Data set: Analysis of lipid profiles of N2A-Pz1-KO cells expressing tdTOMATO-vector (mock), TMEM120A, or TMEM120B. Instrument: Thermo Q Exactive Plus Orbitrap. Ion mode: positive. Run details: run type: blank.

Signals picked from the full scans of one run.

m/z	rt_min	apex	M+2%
381.2551	8.51	2.0e5	-
488.3574	8.51	1.8e5	-
380.2785	8.52	5.7e5	-
405.1852	8.52	2.3e5	-
393.2668	8.52	2.1e5	-
502.3763	8.52	1.3e5	-
380.2995	8.52	8.2e4	-
497.1436	8.52	8.2e4	-
334.3308	8.52	7.8e4	-
324.2163	8.53	3.2e5	-
374.3048	8.53	1.5e5	-
344.2247	8.53	2.2e5	-
331.3391	8.54	1.7e5	-
389.1107	8.54	1.6e5	-
366.2629	8.55	8.9e5	-
406.1886	8.55	6.8e4	-
325.2196	8.55	6.5e4	-
302.1437	8.56	1.9e5	-
352.2475	8.56	1.6e5	-
332.3153	8.57	1.8e5	-
349.1802	8.58	1.2e5	-
444.3314	8.60	1.2e5	-
336.2738	8.60	1.2e5	-
371.1621	8.61	1.0e5	-
394.3158	8.62	6.6e4	-
335.2785	8.64	1.4e5	-
305.2681	8.65	1.3e5	-
322.2947	8.68	2.4e5	-
400.3051	8.69	7.8e4	-
361.1839	8.70	8.5e4	-
357.3552	8.72	7.2e4	-
350.2896	8.77	7.5e4	-
356.3519	8.78	2.7e5	-
356.2791	8.79	1.3e5	-
360.3621	8.84	6.9e4	-
312.2528	8.85	7.1e5	-
375.2374	8.85	7.0e4	-
317.2082	8.86	2.3e5	-
340.2842	8.86	8.6e4	-
382.3311	8.87	6.4e4	-
339.1952	8.88	8.2e4	-
385.1776	8.91	6.6e4	-
329.2107	8.92	2.0e5	-
312.3256	8.92	8.3e4	-
490.3370	8.93	9.7e5	-
448.2904	8.93	1.8e5	-
358.2407	8.93	1.1e5	-
425.2140	8.94	4.8e5	-
420.2586	8.94	8.7e4	-
403.2321	8.95	2.7e6	3
504.3526	8.95	8.2e5	5
476.3213	8.95	1.1e5	-
329.1590	8.96	2.5e5	-
325.2342	8.96	6.1e4	-
491.3404	8.97	2.6e5	-
346.3311	9.02	3.6e5	-
556.4414	9.03	1.2e5	-
600.4675	9.03	8.7e4	-
366.3209	9.04	9.6e4	-
394.3675	9.04	6.0e4	-
512.4153	9.05	1.8e5	-
313.2732	9.05	1.2e5	-
353.2657	9.05	1.1e5	-
313.1541	9.05	9.1e4	-
331.2838	9.07	7.2e4	-
365.2277	9.09	6.1e4	-
345.2267	9.10	9.7e4	-
332.2790	9.10	2.0e5	-
304.2479	9.11	5.4e6	1
309.2031	9.11	6.2e5	-
318.2635	9.11	1.1e5	-
301.2160	9.11	9.8e4	-
323.2188	9.12	3.4e5	-
374.3260	9.12	1.9e5	-
388.3415	9.12	8.4e4	-
301.2371	9.15	2.8e5	-
311.2939	9.15	1.2e5	-
310.2372	9.16	1.8e5	-
346.2947	9.16	7.4e4	-
319.1900	9.17	1.3e5	-
328.3205	9.17	1.0e5	-
702.5354	9.17	6.3e4	-
469.3925	9.18	6.1e4	-
463.1300	9.19	1.4e5	19
369.1245	9.20	2.1e5	-
470.2450	9.20	1.6e5	-
480.1567	9.22	1.2e5	-
397.2902	9.22	6.0e4	-
311.2187	9.23	2.5e5	-
468.3890	9.23	2.3e5	-
376.3417	9.23	2.0e5	-
456.2293	9.23	1.4e5	-
658.5094	9.23	8.2e4	-
390.3572	9.23	6.7e4	-
307.2667	9.24	1.5e5	-
334.2947	9.24	1.1e5	-
424.3628	9.26	2.4e5	-
330.2998	9.26	1.4e5	-
306.2634	9.27	8.1e5	-
370.2947	9.27	1.1e5	-
358.3675	9.28	3.3e5	-
372.3467	9.28	1.7e5	-
312.3620	9.28	1.0e5	-
339.2501	9.31	8.2e4	-
341.3046	9.32	6.3e4	-
338.2321	9.34	1.6e5	-
614.4832	9.34	1.3e5	-
425.3662	9.34	6.3e4	-
509.3307	9.35	1.3e5	-
321.2058	9.35	9.9e4	-
574.4534	9.35	9.8e4	-
588.4691	9.35	8.9e4	-
307.2238	9.36	1.1e5	-
327.2719	9.38	8.3e4	-
570.4571	9.40	1.9e5	-
314.3413	9.40	1.3e5	-
336.3256	9.40	1.3e5	-
331.2239	9.40	1.3e5	-
354.2998	9.41	6.0e4	-
326.2686	9.43	3.9e5	-
442.2947	9.43	1.1e5	-
377.1717	9.43	6.0e4	-
355.1900	9.44	1.4e5	-
372.2164	9.46	1.6e5	-
456.3102	9.46	6.4e4	-
571.4605	9.46	6.0e4	-
380.3364	9.47	2.2e5	-
526.4310	9.49	2.8e5	7
375.1561	9.52	3.5e6	3
321.2395	9.52	1.5e5	-
353.1743	9.53	1.5e6	2
426.2633	9.53	1.2e5	-
384.2163	9.53	1.1e5	-
370.2009	9.54	7.2e6	3
440.2791	9.54	8.2e5	5
454.2946	9.54	5.0e5	5
391.1300	9.54	1.5e5	-
398.2321	9.55	7.3e5	3
413.2066	9.55	8.2e4	-
311.2548	9.56	7.1e4	-
316.2843	9.58	8.7e4	-
341.2657	9.58	6.7e4	-
420.4042	9.59	7.0e4	-
336.3104	9.60	3.6e5	-
482.4047	9.60	3.3e5	5
406.3886	9.61	1.0e5	-
319.2839	9.62	1.8e5	-
306.2999	9.64	1.5e5	-
385.1534	9.64	1.3e5	-
408.2294	9.64	1.0e5	-
337.3137	9.64	7.5e4	-
436.2608	9.64	6.4e4	-
464.2922	9.66	1.1e6	4
450.2764	9.66	9.2e5	4
453.4411	9.66	6.3e4	-
363.1716	9.68	3.7e5	-
439.4256	9.68	6.0e4	-
352.3207	9.69	1.5e5	-
438.3787	9.70	3.4e5	4
343.2113	9.70	9.0e4	-
360.2320	9.74	1.0e5	-
320.3156	9.74	8.3e4	-
337.1560	9.75	1.4e5	-
315.1741	9.76	8.2e5	4
394.3525	9.84	2.5e5	-
584.4731	9.84	9.8e4	-
628.4992	9.85	7.2e4	-
554.1759	9.89	3.6e5	26
309.2397	9.90	1.7e5	-
420.3317	9.90	7.3e4	-
540.4469	9.93	1.4e5	-
371.1010	9.93	7.2e4	-
374.3626	9.93	2.5e5	-
420.4044	9.96	6.5e4	-
333.2997	9.99	8.9e4	-
350.3263	10.00	1.9e5	-
496.4205	10.05	1.7e5	6
337.2708	10.12	1.5e5	-
315.2527	10.17	7.8e4	-
637.3047	10.18	2.7e6	7
659.2865	10.18	1.2e6	8
724.4094	10.18	1.1e6	10
682.3625	10.18	7.7e5	10
668.3469	10.18	1.0e5	-
654.3314	10.19	4.2e6	8
738.4250	10.19	1.3e6	10
710.3939	10.19	1.2e5	14
452.3941	10.19	2.0e5	-
697.3621	10.19	1.7e5	-
697.3376	10.19	1.1e5	11
675.2605	10.20	1.0e5	-
309.2758	10.24	1.4e5	-
408.3680	10.28	1.6e5	-
313.2734	10.30	1.9e5	-
330.3000	10.30	1.1e5	-
354.3363	10.32	6.2e4	-
357.3837	10.33	1.3e5	-
400.3782	10.33	6.7e4	-
371.3993	10.35	9.9e4	-
305.2475	10.35	8.3e4	-
364.3418	10.44	1.0e5	-
408.3600	10.45	6.5e4	-
394.3443	10.45	5.9e4	-
621.3102	10.52	8.7e4	10
440.4096	10.53	9.2e5	4
353.2659	10.57	4.1e5	-
628.1944	10.58	4.5e5	36
348.2742	10.58	6.0e4	-
348.3106	10.59	1.8e5	-
304.2608	10.60	3.6e5	-
331.2840	10.60	2.5e5	-
354.2692	10.60	9.2e4	-
349.2371	10.63	6.0e4	-
327.3367	10.68	9.9e4	-
314.3051	10.69	1.6e5	-
305.2641	10.69	7.0e4	-
303.2892	10.70	9.3e4	-
320.3157	10.70	6.7e4	-
337.2710	10.83	8.3e4	-
408.3082	10.92	2.0e5	-
488.4501	10.93	5.9e4	-
323.2945	10.95	7.9e4	-
355.2840	10.95	6.3e4	-
395.2766	10.97	6.0e4	-
328.3207	11.08	1.1e5	-
300.2895	11.11	6.0e4	-
305.2447	11.13	7.9e4	-
353.2659	11.15	3.4e5	-
473.4310	11.16	2.4e5	-
487.4467	11.17	1.8e5	-
431.3841	11.17	1.2e5	-
702.2130	11.19	5.0e5	39
474.4345	11.19	7.2e4	-
436.3993	11.25	6.6e4	-
351.3230	11.27	2.0e5	-
306.2764	11.27	8.0e4	-
500.3856	11.36	6.4e4	-
902.3938	11.37	1.2e5	18
885.3668	11.38	9.7e4	-
972.4719	11.38	9.5e4	22
383.2130	11.39	1.1e5	-
302.2144	11.40	6.5e4	-
907.3489	11.40	8.0e4	-
355.3678	11.41	9.7e4	-
310.3100	11.42	6.1e5	-
301.2110	11.42	3.8e5	-
478.1774	11.43	1.0e5	21
332.2919	11.44	2.1e5	-
407.2934	11.44	9.1e4	-
402.3381	11.44	8.2e4	-
376.3417	11.45	6.4e5	3
359.3151	11.45	6.2e5	2
335.2551	11.45	6.9e4	-
460.3627	11.46	4.9e5	4
446.3471	11.46	6.7e4	-
381.2970	11.47	9.8e5	-
341.3046	11.47	2.1e5	-
355.2838	11.47	9.4e4	-
404.3729	11.47	7.9e4	-
432.3316	11.48	2.7e6	3
437.2868	11.48	6.1e5	4
488.3942	11.48	1.4e5	-
502.4098	11.49	5.3e5	-
392.3729	11.49	6.6e4	-
382.3003	11.50	2.2e5	-
516.4256	11.51	1.9e5	-
517.4290	11.56	6.3e4	-
351.2866	11.60	3.8e5	-
342.3363	11.60	9.8e4	-
311.2940	11.61	4.2e5	-
356.2791	11.64	1.7e5	-
352.2899	11.64	8.7e4	-
336.3255	11.70	2.8e5	-
777.2318	11.71	3.5e5	-
776.2313	11.73	5.3e5	-
358.3074	11.73	9.0e4	-
779.2287	11.74	1.3e5	19
372.2562	11.74	6.6e4	-
351.3254	11.74	6.0e4	-
413.2655	11.77	1.0e6	4
429.2097	11.77	8.9e4	-
422.3258	11.77	8.6e4	-
478.3885	11.78	3.6e6	5
492.4041	11.78	2.9e6	-
464.3729	11.78	3.3e5	-
383.3149	11.78	1.7e5	-
407.2278	11.78	1.3e5	-
642.2095	11.78	9.4e4	-
494.3325	11.78	7.3e4	-
391.2836	11.78	6.4e6	3
418.3520	11.78	2.3e5	-
436.3415	11.79	7.0e5	-
372.3183	11.81	9.6e5	-
423.3074	11.81	2.1e5	-
424.2543	11.81	1.3e5	-
472.4355	11.82	1.4e6	-
494.4107	11.82	1.6e5	-
444.4041	11.83	2.0e5	-
417.3761	11.83	1.6e5	-
388.3416	11.84	1.1e6	3
373.3218	11.84	1.1e5	-
343.3202	11.84	8.4e4	-
371.3150	11.85	3.9e6	-
458.4197	11.85	1.8e6	5
325.3096	11.85	1.6e6	3
388.3779	11.85	2.0e5	-
402.3571	11.85	9.9e4	-
365.3021	11.85	1.0e6	2
393.2966	11.85	1.0e6	-
468.4406	11.85	6.6e5	-
416.3727	11.85	6.0e5	-
374.3623	11.85	6.0e4	-
360.3466	11.87	9.2e4	-
445.4075	11.88	5.9e4	-
327.2889	11.97	7.6e4	-
552.1962	12.04	1.2e5	-
312.3255	12.06	1.6e5	-
405.2993	12.07	1.3e5	-
370.3674	12.10	9.9e4	-
439.4615	12.14	1.4e5	-
612.1626	12.14	9.7e4	40
398.3734	12.17	2.4e5	-
494.5652	12.17	1.9e5	-
376.2969	12.17	1.7e5	-
370.3866	12.17	1.0e5	-
426.4491	12.17	1.8e5	-
373.2731	12.17	6.3e4	-
369.3832	12.19	3.8e5	-
675.6750	12.19	3.2e5	13
697.6569	12.19	1.6e5	15
338.3411	12.20	2.1e7	3
540.4251	12.20	2.9e6	7
425.4457	12.20	5.9e5	-
321.3147	12.20	1.5e5	-
393.3694	12.20	1.1e5	-
396.3942	12.20	7.8e4	-
368.2638	12.20	6.5e4	-
442.3261	12.20	6.2e4	-
402.3934	12.20	5.9e4	-
360.3230	12.21	6.5e6	3
383.3988	12.21	2.2e6	3
850.2497	12.21	5.3e5	53
411.4302	12.21	1.9e5	-
330.2456	12.24	9.9e4	-
465.3179	12.25	9.7e5	-
411.2450	12.25	1.5e5	-
383.3148	12.25	1.4e5	-
397.4145	12.25	1.3e5	-
460.3625	12.26	5.7e6	4
716.2280	12.26	9.4e4	50
516.4253	12.27	2.4e5	-
474.3782	12.27	1.2e5	-
530.4409	12.28	1.1e6	-
488.3939	12.28	7.7e5	6
329.2421	12.28	4.7e5	-
544.4564	12.28	3.9e5	-
364.2326	12.28	7.9e4	-
384.3829	12.28	7.8e4	-
466.3213	12.29	2.6e5	-
517.4287	12.29	7.8e4	-
545.4599	12.30	1.5e5	-
367.3564	12.30	1.1e5	-
532.4473	12.31	6.1e4	-
454.4612	12.33	6.8e4	-
339.3253	12.37	2.9e5	-
379.3176	12.40	2.2e5	-
522.4421	12.40	1.1e5	-
441.2969	12.42	8.2e5	5
520.4355	12.42	1.6e6	-
464.3728	12.42	5.7e5	6
450.3571	12.42	7.7e4	-
419.3149	12.43	4.2e6	-
506.4199	12.43	2.2e6	-
369.3357	12.43	1.2e5	-
409.3283	12.44	7.5e4	-
421.3214	12.48	1.7e5	-
478.3674	12.49	2.4e5	-
479.3707	12.55	8.3e4	-
924.2688	12.56	4.4e5	63
626.2146	12.56	1.5e5	-
388.3779	12.57	6.5e4	-
393.3332	12.58	4.2e5	-
353.3409	12.59	7.8e5	4
371.3514	12.59	6.9e4	-
431.1783	12.61	3.1e5	-
399.3463	12.61	1.5e5	-
416.4093	12.61	1.1e5	-
522.5966	12.62	5.8e5	9
421.3283	12.63	8.4e4	-
408.3102	12.63	6.2e4	-
433.3303	12.64	2.7e5	5
432.1817	12.67	8.7e4	-
790.2471	12.69	6.9e4	-
501.3893	12.74	7.5e4	-
340.3568	12.79	5.4e5	3
551.3280	12.79	1.2e5	-
652.4482	12.80	1.6e5	11
362.3387	12.81	1.2e5	-
638.4325	12.81	1.5e5	-
801.5515	12.81	1.4e5	15
